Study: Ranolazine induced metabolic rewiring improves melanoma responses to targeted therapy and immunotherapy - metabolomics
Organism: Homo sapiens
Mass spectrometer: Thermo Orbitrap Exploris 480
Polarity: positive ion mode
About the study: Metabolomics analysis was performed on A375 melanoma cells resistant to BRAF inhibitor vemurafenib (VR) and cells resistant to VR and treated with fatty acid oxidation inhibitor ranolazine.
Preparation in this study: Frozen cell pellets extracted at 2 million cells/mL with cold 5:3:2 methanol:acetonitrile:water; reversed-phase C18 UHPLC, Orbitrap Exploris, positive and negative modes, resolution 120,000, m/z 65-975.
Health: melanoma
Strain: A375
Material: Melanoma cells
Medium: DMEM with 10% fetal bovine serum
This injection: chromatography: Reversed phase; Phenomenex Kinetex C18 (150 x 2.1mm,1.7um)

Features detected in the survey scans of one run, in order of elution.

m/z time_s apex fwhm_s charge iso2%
343.286 120 9.7e5 4 - -
110.522 120 9.1e5 9 - -
407.756 120 4.8e5 5 2 -
393.740 120 4.5e5 3 2 -
130.522 120 3.2e5 7 - -
90.008 120 2.9e5 3 - -
375.144 120 1.8e5 1 - -
408.324 120 1.8e5 5 - -
241.144 120 1.1e5 9 - -
257.175 120 1.0e5 2 - -
256.154 120 1.0e5 1 - -
405.740 120 7.9e4 4 - -
776.559 120 7.3e4 3 - -
399.740 120 7.1e4 3 - -
109.023 121 7.2e5 8 - -
406.748 121 4.3e5 4 2 -
110.520 121 2.5e5 7 - -
400.265 121 2.0e5 5 - -
269.102 121 1.8e5 3 - -
420.764 121 1.8e5 5 - -
293.196 121 1.5e5 1 - -
315.178 121 1.3e5 1 - -
255.159 121 1.3e5 5 - -
418.748 121 1.2e5 5 - -
795.573 121 1.1e5 4 - -
797.589 121 9.8e4 4 - -
415.261 121 9.8e4 5 - -
197.154 121 9.0e4 11 - -
115.050 121 8.2e4 1 - -
269.175 121 7.9e4 6 - -
330.191 121 7.2e4 2 - -
288.290 121 2.1e5 2 - -
239.164 121 1.1e5 8 - -
227.201 121 8.1e4 2 - -
144.066 121 1.1e5 8 - -
298.274 121 3.4e5 3 - -
763.595 121 2.6e5 12 - -
280.264 121 1.9e5 2 - -
798.601 121 1.6e5 9 - -
822.602 121 1.2e5 11 - -
735.574 122 9.7e5 12 - -
249.076 122 9.2e5 2 - -
94.044 122 8.1e5 2 - -
355.118 122 7.9e5 1 - -
127.039 122 7.7e5 2 - -
834.602 122 7.7e5 11 - -
89.788 122 7.5e5 2 - -
81.703 122 7.0e5 2 - -
766.575 122 7.0e5 9 1 -
756.250 122 6.8e5 2 1 -
737.393 122 6.1e5 1 2 -
148.069 122 6.0e5 2 - -
765.897 122 5.6e5 2 2 -
743.754 122 5.5e5 2 - -
418.186 122 5.5e5 2 - -
720.555 122 5.4e5 12 - -
417.202 122 5.4e5 2 1 -
689.560 122 5.4e5 9 1 -
82.253 122 5.2e5 2 - -
83.049 122 5.2e5 1 - -
84.510 122 5.1e5 2 - -
236.556 122 4.9e5 3 - -
105.033 122 4.7e5 2 - -
446.217 122 4.5e5 2 - -
188.092 122 4.5e5 2 - -
107.048 122 4.3e5 2 - -
95.283 122 4.1e5 1 - -
464.207 122 3.9e5 2 - -
217.086 122 3.7e5 2 - -
743.253 122 3.7e5 2 - -
923.321 122 3.7e5 1 2 -
377.192 122 3.4e5 2 - -
82.695 122 3.4e5 1 - -
656.416 122 3.0e5 2 - -
111.796 122 3.0e5 1 - -
755.540 122 2.7e5 9 - -
99.044 122 2.7e5 2 - -
717.591 122 2.6e5 5 - -
480.345 122 2.6e5 7 - -
145.065 122 2.6e5 1 - -
82.751 122 2.5e5 2 - -
87.044 122 2.4e5 2 - -
141.091 122 2.3e5 82 - -
233.081 122 2.3e5 1 - -
692.559 122 2.3e5 9 - -
105.034 122 2.2e5 2 - -
97.029 122 2.2e5 2 - -
461.228 122 2.1e5 2 - -
701.559 122 2.0e5 4 - -
769.593 122 2.0e5 9 - -
944.968 122 1.9e5 2 2 -
187.075 122 1.9e5 2 - -
90.039 122 1.7e5 2 - -
229.549 122 1.6e5 3 - -
744.589 122 1.6e5 8 - -
812.213 122 1.6e5 2 - -
94.044 122 1.6e5 2 - -
296.258 122 1.5e5 7 - -
94.295 122 1.5e5 2 - -
390.191 122 7.8e5 2 1 -
101.071 122 7.5e5 2 - -
768.554 122 7.5e5 17 - -
441.202 122 6.7e5 1 - -
832.585 122 6.6e5 8 - -
420.201 122 5.8e5 2 - -
564.182 122 5.4e5 1 2 -
792.591 122 4.8e5 12 1 -
836.617 122 4.0e5 11 1 -
445.233 122 3.9e5 2 - -
794.606 122 3.9e5 10 1 -
716.559 122 3.7e5 2 - -
344.215 122 3.3e5 1 - -
473.228 122 2.9e5 2 - -
392.288 122 2.8e5 13 - -
427.187 122 2.7e5 2 - -
458.254 122 2.4e5 2 - -
432.238 122 2.2e5 1 - -
81.034 122 2.2e5 2 - -
90.055 122 2.1e5 2 - -
89.787 122 2.0e5 2 - -
219.102 122 1.8e5 2 - -
419.182 122 1.8e5 2 - -
776.889 122 1.6e5 1 - -
728.521 122 1.4e5 11 - -
78.505 122 1.3e5 12 - -
78.287 122 1.2e5 10 - -
333.088 122 5.8e5 2 2 -
751.882 122 4.3e5 2 2 -
74.060 122 4.2e5 1 - -
771.210 122 3.2e5 2 - -
764.890 122 3.0e5 2 2 -
840.466 122 3.0e5 2 - -
796.585 122 2.4e5 10 - -
495.098 122 2.4e5 2 - -
943.961 122 1.8e5 2 - -
155.974 122 1.8e5 3 - -
442.338 122 1.7e5 1 - -
153.091 122 1.6e5 15 - -
203.086 122 1.5e5 3 - -
766.207 122 1.2e5 1 - -
704.560 122 1.0e5 5 - -
207.038 123 6.0e5 3 - -
731.607 123 5.7e5 10 - -
522.356 123 5.3e5 3 - -
214.180 123 5.1e5 2 - -
459.074 123 4.2e5 3 1 -
145.050 123 4.2e5 2 - -
794.570 123 3.3e5 14 - -
385.111 123 3.2e5 2 2 -
249.064 123 3.1e5 3 - -
78.175 123 3.0e5 11 - -
719.579 123 2.9e5 7 - -
705.526 123 2.8e5 7 - -
95.283 123 2.8e5 1 - -
242.011 123 2.7e5 3 - -
774.591 123 2.5e5 7 - -
195.043 123 2.4e5 3 - -
186.131 123 2.4e5 10 - -
454.071 123 2.2e5 3 - -
725.557 123 2.2e5 12 - -
702.544 123 2.0e5 12 - -
558.322 123 2.0e5 3 - -
247.067 123 1.9e5 2 - -
586.826 123 1.9e5 4 - -
790.576 123 1.8e5 4 - -
400.106 123 1.8e5 2 - -
209.154 123 1.5e5 5 - -
830.568 123 1.5e5 5 - -
227.164 123 1.4e5 5 - -
711.372 123 8.5e5 2 1 -
657.252 123 6.5e5 1 1 -
780.553 123 5.8e5 13 - -
110.522 123 5.7e5 2 - -
754.536 123 4.8e5 10 - -
174.530 123 4.7e5 2 - -
397.324 123 3.2e5 8 - -
736.577 123 3.2e5 12 - -
729.591 123 3.1e5 10 1 -
268.578 123 3.0e5 3 - -
228.551 123 2.2e5 3 - -
297.242 123 1.9e5 92 - -
226.553 123 1.6e5 2 - -
242.248 123 1.4e5 3 - -
717.563 123 1.4e5 6 - -
783.356 123 1.2e5 2 - -
353.230 123 9.3e5 2 1 -
313.237 123 7.4e5 2 1 -
214.253 123 2.0e5 2 - -
286.274 123 1.5e5 2 - -
572.811 123 1.4e5 1 - -
95.086 123 1.1e5 6 - -
157.050 123 6.0e5 2 - -
294.155 123 5.2e5 2 - -
195.138 123 2.0e5 2 - -
213.148 123 1.7e5 2 - -
587.328 123 1.6e5 4 - -
271.227 123 1.4e5 5 - -
322.186 123 1.2e5 1 - -
678.507 123 1.2e5 2 - -
211.133 123 1.1e5 3 - -
203.091 124 6.0e5 2 - -
718.575 124 5.6e5 12 - -
130.533 124 5.0e5 26 - -
704.523 124 5.0e5 11 - -
781.556 124 3.2e5 14 - -
90.008 124 3.0e5 2 - -
614.405 124 2.8e5 3 - -
742.575 124 1.4e5 10 - -
819.610 124 6.8e4 9 - -
482.324 124 1.0e6 4 1 -
407.756 124 6.1e5 18 - -
84.510 124 6.1e5 2 - -
807.573 124 5.8e5 12 - -
768.590 124 5.0e5 8 - -
81.395 124 4.6e5 12 - -
84.286 124 4.0e5 12 - -
769.558 124 4.0e5 14 - -
352.291 124 3.9e5 8 2 -
835.605 124 3.8e5 13 - -
719.542 124 3.4e5 12 - -
340.231 124 3.2e5 1 - -
99.512 124 3.1e5 5 - -
225.196 124 2.3e5 2 - -
81.507 124 2.0e5 12 - -
795.574 124 1.9e5 10 - -
692.523 124 1.9e5 9 - -
87.401 124 1.9e5 12 - -
271.190 124 1.8e5 2 - -
111.522 124 1.7e5 2 - -
213.600 124 1.6e5 3 - -
199.169 124 1.4e5 1 - -
87.177 124 1.4e5 12 - -
690.544 124 1.4e5 10 1 -
494.361 124 1.2e5 5 - -
820.586 124 9.9e4 6 - -
823.604 124 9.4e4 2 - -
525.375 124 8.4e4 5 - -
114.055 124 7.9e4 4 - -
141.066 124 7.6e4 9 - -
745.558 124 5.8e5 14 - -
399.764 124 3.5e5 8 2 -
174.128 124 3.4e5 64 - -
833.589 124 3.0e5 12 - -
318.300 124 2.3e5 2 - -
113.017 124 1.4e5 5 - -
136.022 124 1.3e5 2 - -
181.159 124 6.5e4 1 - -
355.278 124 6.4e4 4 - -
302.305 124 4.8e5 2 1 -
149.023 124 3.3e5 2 - -
771.574 124 2.1e5 13 - -
223.096 124 1.5e5 1 - -
235.190 124 1.3e5 2 - -
296.146 124 1.3e5 2 - -
89.008 124 1.2e5 15 - -
302.196 124 9.2e4 2 - -
478.329 124 7.6e4 6 - -
776.581 124 7.2e4 5 - -
742.538 124 5.4e4 2 - -
279.159 124 5.2e4 2 - -
69.070 125 2.3e5 2 - -
261.110 125 1.7e5 2 - -
431.756 125 1.5e5 15 - -
167.999 125 1.3e5 6 - -
163.075 125 1.2e5 2 - -
123.055 125 9.4e4 11 - -
239.128 125 8.5e4 2 - -
272.222 125 6.9e4 1 - -
156.102 125 5.9e4 4 - -
117.102 125 5.7e4 11 - -
838.623 125 5.1e4 8 - -
524.371 125 2.9e5 5 - -
721.558 125 2.3e5 12 1 -
223.169 125 1.4e5 2 - -
421.265 125 1.3e5 9 - -
415.261 125 1.2e5 5 - -
764.559 125 1.2e5 6 - -
225.185 125 8.7e4 4 - -
703.544 125 7.4e4 7 - -
760.540 125 7.2e4 7 - -
518.322 125 6.8e4 2 - -
430.748 125 6.6e4 13 - -
210.185 125 6.3e4 2 - -
178.991 125 5.7e4 4 - -
391.284 126 9.6e5 15 - -
159.113 126 8.7e5 10 - -
718.539 126 6.9e5 10 - -
788.607 126 6.1e5 13 1 -
84.510 126 5.7e5 7 - -
250.178 126 5.1e5 2 - -
434.339 126 4.5e5 6 1 -
708.545 126 2.9e5 11 1 -
211.169 126 2.4e5 2 - -
193.159 126 2.3e5 2 - -
258.279 126 2.2e5 2 - -
99.014 126 2.0e5 4 - -
329.316 126 1.6e5 2 - -
84.398 126 1.6e5 13 - -
269.211 126 1.4e5 87 - -
100.039 126 1.4e5 2 - -
175.148 126 1.4e5 2 - -
500.379 126 1.3e5 1 - -
170.118 126 1.2e5 5 - -
117.066 126 1.1e5 4 - -
82.953 126 1.0e5 9 - -
432.764 126 9.5e4 8 - -
253.180 126 7.4e4 2 - -
115.964 126 6.8e4 5 - -
706.584 126 5.7e4 6 - -
167.143 126 5.6e4 2 - -
381.330 126 5.5e4 5 - -
273.097 126 1.1e5 5 - -
90.055 126 7.5e4 7 - -
733.613 126 5.3e4 1 - -
406.748 126 5.2e5 8 2 -
191.164 126 4.0e5 2 - -
90.008 126 2.6e5 2 - -
158.096 126 2.0e5 82 - -
255.159 126 1.5e5 2 - -
404.170 126 1.3e5 1 - -
787.543 126 1.3e5 5 2 -
152.995 126 1.1e5 13 - -
392.732 126 9.8e4 3 - -
187.126 126 9.6e4 9 - -
406.242 126 8.5e4 6 - -
799.544 126 7.2e4 2 - -
743.578 126 6.8e4 5 - -
412.242 126 5.9e4 2 - -
749.579 126 5.8e4 4 - -
239.201 126 4.7e4 4 - -
811.544 126 4.5e4 2 - -
223.064 126 5.8e5 1 - -
770.570 126 3.7e5 13 - -
432.258 126 9.2e4 8 - -
405.740 126 8.9e4 4 - -
343.267 126 7.6e4 6 - -
362.226 126 7.1e4 8 - -
135.080 126 5.5e4 1 - -
272.258 127 5.2e5 2 1 -
393.740 127 5.0e5 8 2 -
752.559 127 3.2e5 20 - -
419.756 127 2.0e5 8 2 -
418.186 127 1.7e5 1 - -
418.748 127 1.3e5 8 - -
116.524 127 1.1e5 5 - -
224.063 127 9.5e4 1 - -
86.953 127 8.0e4 8 - -
274.201 127 7.7e4 3 - -
785.529 127 7.3e4 4 - -
109.524 127 7.2e4 11 - -
415.763 127 7.2e4 6 - -
400.766 127 6.3e4 3 - -
112.519 127 6.1e4 2 - -
114.091 127 4.9e4 2 - -
413.780 127 4.8e4 2 - -
279.093 127 5.3e5 1 - -
84.621 127 2.7e5 13 - -
778.575 127 2.1e5 17 - -
119.014 127 1.8e5 9 - -
177.164 127 1.6e5 1 - -
195.174 127 1.5e5 1 - -
385.167 127 1.4e5 1 - -
413.756 127 9.5e4 10 - -
798.538 127 9.2e4 6 - -
285.206 127 9.0e4 2 - -
123.081 127 8.5e4 2 - -
185.154 127 8.1e4 2 - -
133.079 127 7.0e4 9 - -
154.967 127 6.8e4 2 - -
157.122 127 6.5e4 5 - -
283.190 127 6.4e4 4 - -
234.132 127 6.0e4 11 - -
131.035 127 5.6e4 3 - -
224.989 127 5.1e4 3 - -
81.171 127 4.8e4 2 - -
402.248 127 4.8e4 2 - -
353.230 127 8.8e5 2 1 -
295.227 127 8.2e5 2 1 -
313.237 127 6.3e5 2 1 -
213.600 127 2.8e5 2 - -
179.093 127 2.4e5 3 - -
400.748 127 1.5e5 10 - -
277.216 127 9.7e4 2 - -
270.316 127 9.2e4 2 - -
227.128 127 8.3e4 1 - -
86.060 127 6.4e4 13 - -
318.191 127 6.4e4 2 - -
771.070 127 4.4e4 5 - -
109.023 127 7.4e5 7 - -
103.087 127 2.8e5 2 - -
87.055 127 1.7e5 8 - -
121.065 127 6.6e4 4 - -
267.196 127 6.4e4 4 - -
192.138 128 2.1e5 2 - -
197.154 128 6.9e4 5 - -
414.254 128 6.7e4 2 - -
237.149 128 5.3e4 2 - -
181.122 128 8.8e4 6 - -
241.180 128 7.8e4 6 - -
372.311 128 7.3e4 3 - -
